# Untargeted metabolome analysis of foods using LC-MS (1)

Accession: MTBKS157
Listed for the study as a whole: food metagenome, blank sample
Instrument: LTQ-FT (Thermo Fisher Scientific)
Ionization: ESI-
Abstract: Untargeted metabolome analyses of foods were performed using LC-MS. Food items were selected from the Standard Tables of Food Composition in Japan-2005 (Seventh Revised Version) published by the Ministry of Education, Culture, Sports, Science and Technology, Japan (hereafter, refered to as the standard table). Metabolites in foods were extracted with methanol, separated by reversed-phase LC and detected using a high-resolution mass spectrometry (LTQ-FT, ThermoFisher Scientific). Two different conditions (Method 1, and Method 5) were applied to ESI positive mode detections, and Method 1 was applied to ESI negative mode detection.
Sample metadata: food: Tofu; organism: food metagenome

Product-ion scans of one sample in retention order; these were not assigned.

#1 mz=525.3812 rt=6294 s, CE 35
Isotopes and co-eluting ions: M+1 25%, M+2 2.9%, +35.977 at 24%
281.3443	999
261.2023	456
243.1793	214
187.0957	123
507.4854	62

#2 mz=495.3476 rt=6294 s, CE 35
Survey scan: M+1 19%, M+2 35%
477.4395	999
459.3752	779
431.1002	584
451.2825	435
457.2612	427
478.3211	335
479.4505	315
449.3988	207
433.6612	205
458.2582	200
476.4087	96
376.2896	87
468.5054	73
418.9695	67
242.8787	63
273.1698	62
255.7114	60
437.6553	58
237.1743	57
407.3485	55
475.5768	53
432.4779	53
369.1821	51
373.4543	45
480.4970	44
452.1295	41
339.2664	38
434.2935	33

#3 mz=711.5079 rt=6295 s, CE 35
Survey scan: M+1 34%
387.3891	999
279.3082	774
388.3289	691
657.4901	474
665.0174	428
454.2958	326
455.2446	241
655.5167	183
311.1978	120
656.7559	101
674.9336	100
675.6163	97
389.4316	91
329.2921	73
591.7388	71
573.4330	62
667.0477	48
692.9352	48
638.9863	47
459.1635	32

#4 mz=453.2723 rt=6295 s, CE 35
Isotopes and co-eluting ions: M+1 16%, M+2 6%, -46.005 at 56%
407.3750	999
435.3340	82

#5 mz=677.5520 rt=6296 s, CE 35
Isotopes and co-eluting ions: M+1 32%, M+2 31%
661.5261	999
660.8301	258
643.3391	255
625.3447	249
633.3636	249
309.3751	201
616.9420	190
635.5450	178
619.7481	132
634.7426	132
299.2121	131
377.4083	124
365.0851	120
617.7663	112
505.7587	111
357.0687	104
449.4924	103
631.2918	100
605.7225	99
397.4568	93
641.7380	93
279.1810	91
611.3276	91
621.8062	87
593.2700	86
591.4805	79
549.7250	78
577.6289	77

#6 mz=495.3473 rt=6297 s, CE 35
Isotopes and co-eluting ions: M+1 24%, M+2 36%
477.3145	999
431.0988	475
457.2576	379
478.3804	358
476.5404	334
459.3360	262
479.1805	248
451.5266	228
480.3921	195
458.1913	139
437.4221	137
450.5492	137
433.4296	122
421.3177	120
449.4562	120
240.9272	81
434.1733	59
407.2751	58
391.6588	55
461.4406	50
432.2791	44
224.9201	44
409.2073	44
375.4485	43
435.5242	40
331.2734	37
443.3382	37
353.3033	36

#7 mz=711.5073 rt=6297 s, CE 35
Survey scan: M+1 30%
279.2270	999
657.3826	868
665.2264	736
388.4572	631
311.3275	368
389.3133	233
693.5582	173
454.2818	166
455.2927	153
329.2480	145
656.4891	127
675.4470	115
591.5164	112
573.6956	109
674.5065	90
293.2665	87
585.1697	80
692.6776	74
655.4697	71
495.4865	65
638.6881	62
403.3281	48
373.4588	43
651.4964	43
658.0344	43
668.8412	42
633.6266	41
330.8617	37

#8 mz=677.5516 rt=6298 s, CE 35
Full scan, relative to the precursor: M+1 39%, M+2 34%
661.7380	999
619.6494	723
661.0013	708
632.7563	558
621.1707	332
415.3007	266
605.4020	261
662.7620	248
647.2628	242
611.4214	233
633.5589	229
635.0188	224
305.1875	222
545.1566	220
641.0585	217
616.3458	180
551.2906	171
595.5430	155
538.4751	154
583.6465	143
506.2811	143
576.2205	125
531.1786	122
617.4214	121
499.3510	119
601.5375	119
644.4943	116
636.3155	105

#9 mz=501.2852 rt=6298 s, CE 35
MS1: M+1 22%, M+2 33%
447.2779	999
389.4533	722
483.0834	251
465.3229	89
179.0623	72
455.2246	71
457.3761	64
443.4548	58
256.2990	48
367.1992	43
429.3689	41
483.8140	39
425.4764	34
459.4407	33

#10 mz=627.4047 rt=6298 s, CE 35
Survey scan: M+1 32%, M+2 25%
608.6083	999
591.5388	790
609.6286	657
580.9664	419
590.7857	324
610.6765	287
569.4725	261
497.7566	246
499.3395	222
389.2698	216
372.2791	206
611.7593	200
599.6641	190
537.3010	185
553.4196	185
555.4582	182
549.6058	168
551.3635	164
535.3255	161
543.4209	159
565.4496	155
297.2976	143
583.6221	137
519.6816	121
582.7237	117
481.5346	115
589.0430	108
524.4946	104

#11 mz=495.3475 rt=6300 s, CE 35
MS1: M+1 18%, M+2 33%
477.4987	999
431.1101	467
457.2718	340
459.2568	246
479.4576	166
460.3947	121
449.4083	119
452.2160	117
478.4981	116
458.1558	106
451.1959	93
435.4829	88
480.2218	81
337.1924	75
365.3729	62
236.2741	61
240.9132	51
367.3067	49
243.0522	48
239.0334	44
241.9023	34
257.2227	32
212.9916	31
465.3274	30

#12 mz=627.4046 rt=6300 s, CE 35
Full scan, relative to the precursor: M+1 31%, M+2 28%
591.0389	999
591.6415	813
608.4298	741
609.5660	726
611.6750	559
373.0963	555
583.1622	496
553.4481	474
569.2640	450
573.2142	317
352.8519	308
455.3911	308
242.8853	260
374.1471	256
589.7193	236
511.2538	232
298.7133	227
610.6163	222
481.6616	216
513.5393	190
549.7329	187
564.2554	185
344.2689	184
541.4478	183
359.2238	169
580.7791	168
421.4586	150
566.4904	134

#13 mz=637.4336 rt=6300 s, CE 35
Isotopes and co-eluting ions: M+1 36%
601.0892	999
599.1944	744
619.7243	479
591.5242	428
618.8502	385
577.7475	302
575.6457	267
593.4376	255
387.4295	234
585.3377	203
521.4067	181
531.6533	171
557.8690	153
563.8870	145
605.5714	135
553.7558	127
601.7963	122
551.8564	117
463.4229	98
243.0541	98
525.3462	92
576.6392	90
453.3471	85
603.5813	85
310.9456	80
589.8619	77
307.1891	74
479.7216	73

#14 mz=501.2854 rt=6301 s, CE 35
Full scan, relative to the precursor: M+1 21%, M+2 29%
447.2285	999
389.3606	963
483.1211	310
455.2128	124
178.8982	96
465.2990	77
457.2528	68
459.4878	38
369.2052	38

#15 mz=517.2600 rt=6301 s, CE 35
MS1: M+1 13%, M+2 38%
463.3668	999
499.4472	49
481.4433	43
454.3125	37
473.4486	35

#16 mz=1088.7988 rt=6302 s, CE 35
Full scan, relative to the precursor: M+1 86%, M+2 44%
1053.0502	999
1043.2151	526
712.3966	384
1043.8230	174

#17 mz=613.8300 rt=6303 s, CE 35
282.7971	999
525.1158	753
545.7574	680
568.1193	401
567.1196	308

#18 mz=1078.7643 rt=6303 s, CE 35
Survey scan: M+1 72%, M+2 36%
750.6674	999
749.6379	696
714.4161	94
989.7239	83
748.5620	37
733.7637	33

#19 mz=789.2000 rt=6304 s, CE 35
743.4970	999
509.2401	635
744.7454	350
773.6262	315
771.4886	311
717.6550	296
508.5387	278
758.9134	261
785.4496	228
458.3877	187
772.4838	154
642.7053	147
612.6220	142
701.1496	109
764.6649	62
751.0847	57
699.7164	57
732.1915	36

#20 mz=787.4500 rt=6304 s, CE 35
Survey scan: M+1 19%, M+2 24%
741.9376	999
740.8876	769
676.2333	668
734.7502	518
743.3519	499
680.8134	408
719.2794	226
697.1136	218
764.2030	213
548.9331	176
694.6744	176
545.3251	163
648.7111	163

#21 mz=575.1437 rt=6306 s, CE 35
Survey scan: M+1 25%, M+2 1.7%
531.1604	999
501.1933	208
530.4254	110
519.2724	43
457.3789	43

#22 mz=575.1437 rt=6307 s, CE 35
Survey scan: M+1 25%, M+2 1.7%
531.1430	999
532.1010	298
501.1913	152
502.2698	47
519.2014	33

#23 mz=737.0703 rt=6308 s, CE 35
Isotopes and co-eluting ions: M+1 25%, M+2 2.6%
591.1244	999
646.9697	185
663.6146	84
590.5133	38
547.1483	34

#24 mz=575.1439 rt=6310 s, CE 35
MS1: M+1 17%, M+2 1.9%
531.0818	999
501.2012	155
519.0381	44
500.5178	40
457.2310	31

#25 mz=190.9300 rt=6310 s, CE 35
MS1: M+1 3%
146.8290	999

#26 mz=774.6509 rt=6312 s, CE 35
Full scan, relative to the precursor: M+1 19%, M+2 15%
628.4077	999
482.6631	286
336.8686	99
684.5670	38
626.7386	32

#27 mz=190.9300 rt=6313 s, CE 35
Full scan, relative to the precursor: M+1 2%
146.7943	999

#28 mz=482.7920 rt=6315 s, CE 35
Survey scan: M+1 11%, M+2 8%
336.8085	999
190.8827	58
292.9142	32

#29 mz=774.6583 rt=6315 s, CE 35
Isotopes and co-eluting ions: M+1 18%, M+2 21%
628.5583	999
482.7739	232
336.9285	78
684.7606	54

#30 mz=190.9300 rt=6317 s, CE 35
146.8937	999

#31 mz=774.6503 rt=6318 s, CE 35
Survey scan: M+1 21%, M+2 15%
628.5350	999
482.6821	374
336.8016	108
684.6233	97
728.5540	85
730.4022	65
700.6483	57

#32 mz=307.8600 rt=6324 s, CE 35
263.8051	999
289.9026	130

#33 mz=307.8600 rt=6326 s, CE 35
263.8596	999
289.8704	137

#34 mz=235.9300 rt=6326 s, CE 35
145.8173	999
191.8916	88
191.1604	33

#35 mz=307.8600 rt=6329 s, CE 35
263.9137	999
289.8742	198
263.3116	126
217.8504	43

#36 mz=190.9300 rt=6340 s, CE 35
146.8191	999

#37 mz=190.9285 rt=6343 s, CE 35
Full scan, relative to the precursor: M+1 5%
146.8875	999

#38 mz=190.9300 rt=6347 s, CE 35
146.8262	999

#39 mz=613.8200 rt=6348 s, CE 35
569.6517	999
595.5535	588
523.7655	574
590.9132	541
578.1107	491
570.7443	466
600.0956	449
587.0328	407
591.6136	387
604.2176	365
592.9863	346
572.0053	331
542.5929	297
541.3351	293
576.3463	287
605.3781	282
576.9835	260
467.7493	253
560.9445	250
556.4601	220
600.8285	217
539.8939	214
582.2011	178
589.1470	138
567.7038	124
584.2383	122
547.4741	110
507.7028	110

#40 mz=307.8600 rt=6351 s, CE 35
263.8718	999
289.8348	330
298.9340	59

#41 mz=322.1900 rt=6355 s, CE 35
303.8205	999
278.0877	682
294.2367	446
222.1033	367
291.9764	339
223.0881	305
237.0658	283
275.8247	239
279.2331	211
296.3391	180
307.2778	143
276.8288	141
295.7244	137
291.1939	128
292.7292	126
308.2668	125
231.9331	114
239.7647	100
118.1270	94
264.0744	91
238.2060	85
253.0951	85
249.9695	83
294.9548	83
304.7140	65
264.7030	52
297.9472	42
155.9943	37

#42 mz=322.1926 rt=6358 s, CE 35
307.2457	999
303.8781	901
306.2245	800
222.1584	611
278.1394	404
304.8756	294
294.1767	262
223.1671	206
278.8526	191
275.9423	131
237.2681	130
294.8441	128
250.1235	106
231.8604	97
264.0319	95
234.0517	65
176.0449	59
155.8357	48
288.9559	42
296.1506	41
215.9144	40
238.1390	40
272.7741	40
317.2580	36
118.0791	34
232.9136	34
258.8510	32

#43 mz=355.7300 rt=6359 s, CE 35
337.7590	999
312.0180	420
282.0486	144
268.9259	143
327.7181	142
333.0412	135
310.8919	133
319.0034	108
334.3172	105
325.8519	89
315.9393	88
328.7440	76
287.9857	75
210.0227	69
338.8000	68
336.1711	62
255.7932	52
296.0023	48
254.7219	42
313.1050	33

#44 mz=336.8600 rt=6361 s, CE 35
190.9746	999
292.8014	597
319.7396	254
146.9150	170
318.9430	133
262.9378	127
290.9087	120
327.7234	62
323.0905	32

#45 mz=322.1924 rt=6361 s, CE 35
221.9643	999
303.8079	949
278.1641	820
322.1953	531
237.2147	348
195.1026	197
276.7958	193
308.3371	192
294.3347	186
266.3167	181
279.1284	173
285.8456	156
292.2473	129
215.8918	115
304.9631	86
251.2847	79
232.0576	76
175.9601	60
313.8303	57
279.9731	56
295.7078	45

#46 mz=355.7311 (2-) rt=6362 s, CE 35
337.8963	999
313.9507	224
311.4853	180
710.6517	125
191.0052	74
323.7951	70
312.1252	67
312.9539	63
373.6393	57
327.6010	50
329.0417	45
326.8950	34
339.1882	34
273.6728	32
325.5827	32

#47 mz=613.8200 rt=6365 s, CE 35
569.4402	999
570.2932	753
591.9947	732
568.1788	626
577.5324	469
523.6797	401
599.5500	370
595.8726	366
582.8710	359
542.6901	354
580.1311	332
585.7852	323
586.6246	281
600.4880	271
590.5445	215
605.1777	205
549.1221	177
592.6135	172
571.3984	164
593.5848	143
565.0210	141
596.5515	130
576.9121	122
321.9697	109
539.5410	107
578.7915	104
575.9935	99
580.9117	96

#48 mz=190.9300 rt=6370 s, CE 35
146.8687	999

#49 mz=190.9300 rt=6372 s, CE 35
146.8298	999

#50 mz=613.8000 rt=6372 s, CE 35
591.3306	999
571.8718	681
582.5500	663
595.6276	558
569.2114	495
569.8656	480
590.2441	445
575.4052	335
583.5844	247
578.7696	245
604.2023	211
540.6155	177
592.2084	172
610.2628	170
523.8038	144
541.7250	142
571.0276	131
599.0164	123
574.0956	116
596.5653	114
577.6360	102
567.8542	98
502.6888	89
556.7201	82
507.6586	77
600.1697	64
560.7384	55
558.6348	47

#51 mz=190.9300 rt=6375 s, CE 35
146.8353	999

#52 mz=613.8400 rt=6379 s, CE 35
569.9980	999
592.1987	912
595.8289	712
584.6648	702
591.3377	381
602.4360	348
582.7783	347
604.8350	337
571.1463	326
526.5515	322
577.0275	277
583.6605	218
578.4825	204
525.6934	200
604.0645	195
587.3807	195
556.1790	188
567.9678	173
600.0225	158
568.8441	115
557.9312	111
559.5554	108
537.3843	90
586.6324	86
546.8790	82
541.8558	67

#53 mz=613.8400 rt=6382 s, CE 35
569.7991	999
540.9655	851
599.3133	846
592.3398	472
595.1124	134
596.5557	134
508.0741	120
